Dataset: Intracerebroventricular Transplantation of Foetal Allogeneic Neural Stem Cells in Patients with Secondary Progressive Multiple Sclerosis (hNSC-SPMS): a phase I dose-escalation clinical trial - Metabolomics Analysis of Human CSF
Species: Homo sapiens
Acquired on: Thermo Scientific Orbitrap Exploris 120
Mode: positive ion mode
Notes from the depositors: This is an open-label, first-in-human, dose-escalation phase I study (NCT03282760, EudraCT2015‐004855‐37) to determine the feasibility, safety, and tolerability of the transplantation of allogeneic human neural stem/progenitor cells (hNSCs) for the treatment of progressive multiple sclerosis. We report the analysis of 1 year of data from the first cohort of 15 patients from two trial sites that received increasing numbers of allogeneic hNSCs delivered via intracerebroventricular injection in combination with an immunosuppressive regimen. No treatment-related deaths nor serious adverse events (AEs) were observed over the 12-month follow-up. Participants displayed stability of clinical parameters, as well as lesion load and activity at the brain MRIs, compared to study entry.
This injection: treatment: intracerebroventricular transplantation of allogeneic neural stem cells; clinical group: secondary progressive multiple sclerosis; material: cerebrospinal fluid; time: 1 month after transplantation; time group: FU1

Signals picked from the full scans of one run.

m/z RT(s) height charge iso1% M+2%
515.3665 131 9.0e5 2 52 -
508.9905 131 3.2e5 - - -
209.1536 131 2.8e5 - - -
507.6729 131 2.8e5 - - -
570.7122 131 2.5e5 3 84 -
506.8532 131 2.4e5 2 62 -
392.2573 131 2.1e5 2 57 -
575.8861 131 2.0e5 - - -
585.3873 131 1.9e5 - - -
510.6423 131 1.5e5 - - -
578.3633 131 1.4e5 - - -
601.9137 131 1.4e5 - - -
634.9179 131 7.2e5 2 65 -
610.4268 131 5.9e5 2 72 -
637.3955 131 4.8e5 2 73 -
557.6884 131 3.6e5 3 105 -
494.3148 131 3.6e5 3 72 -
632.4402 131 3.3e5 1 36 -
492.6629 131 3.0e5 3 96 -
484.8402 131 3.0e5 2 76 -
729.9781 131 2.8e5 2 77 -
487.3174 131 2.7e5 2 61 -
751.9912 131 2.1e5 - - -
572.6984 131 2.1e5 3 55 -
553.8731 131 2.0e5 - - -
556.3504 131 2.0e5 - - -
587.0391 131 2.0e5 3 68 -
533.0097 131 1.7e5 3 50 -
582.8772 131 1.6e5 - - -
370.2442 131 1.4e5 - - -
604.8908 131 1.3e5 - - -
658.4380 131 1.2e5 - - -
671.4482 131 1.0e5 - - -
424.2538 131 1.0e5 - - -
604.3915 131 8.8e4 - - -
615.3823 131 9.7e5 2 55 -
255.5823 131 9.6e5 2 23 -
373.0805 131 8.6e5 1 28 16
397.2011 131 8.4e5 - - -
739.4821 131 7.9e5 1 47 -
381.2353 131 7.2e5 2 36 -
119.0845 131 6.7e5 - - -
235.0690 131 6.7e5 - - -
734.5267 131 6.3e5 1 40 -
295.1176 131 6.1e5 - - -
488.3008 131 5.8e5 1 43 -
707.9651 131 5.7e5 2 75 -
299.1489 131 4.8e5 - - -
543.0132 131 4.4e5 3 87 -
276.0956 131 3.8e5 - - -
119.0859 131 3.6e5 - - -
867.3718 131 3.6e5 - - -
465.3054 131 3.1e5 2 82 -
732.4558 131 2.5e5 - - -
727.5004 131 2.5e5 2 49 -
483.3526 131 1.9e5 - - -
573.1679 131 1.9e5 - - -
579.9004 131 1.8e5 2 72 -
515.1365 131 1.8e5 - - -
641.1564 131 1.6e5 - - -
519.3138 131 1.6e5 - - -
674.4305 131 1.5e5 - - -
563.3402 131 1.5e5 - - -
541.3269 131 1.2e5 - - -
495.1523 131 1.1e5 - - -
453.1676 132 9.4e5 1 26 -
588.4140 132 8.7e5 2 59 -
271.1880 132 8.7e5 - - -
705.4871 132 4.1e5 2 60 -
462.8270 132 3.7e5 2 57 -
710.4425 132 3.3e5 2 76 -
619.4099 132 2.8e5 - - -
464.9639 132 2.7e5 - - -
557.8873 132 2.6e5 - - -
435.0552 132 2.3e5 - - -
556.7054 132 2.1e5 - - -
648.9332 132 1.8e5 - - -
645.0812 132 1.6e5 3 97 -
509.3241 132 1.6e5 - - -
458.7949 132 1.6e5 - - -
480.8079 132 1.4e5 - - -
655.9250 132 1.4e5 - - -
99.0138 132 1.4e5 - - -
594.7314 132 1.3e5 - - -
709.1470 132 1.3e5 - - -
596.3836 132 1.2e5 3 101 -
580.0558 132 1.1e5 - - -
660.0920 132 9.6e4 - - -
621.3825 132 9.5e4 - - -
690.5003 132 9.7e5 1 34 -
685.9519 132 8.0e5 2 83 -
688.4292 132 4.6e5 2 68 -
541.3613 132 4.3e5 3 70 -
572.3607 132 3.7e5 - - -
479.6396 132 3.6e5 3 68 -
556.0367 132 3.4e5 - - -
560.3643 132 2.6e5 2 87 -
481.2911 132 2.1e5 3 89 -
475.2882 132 2.1e5 - - -
581.7077 132 2.0e5 3 88 -
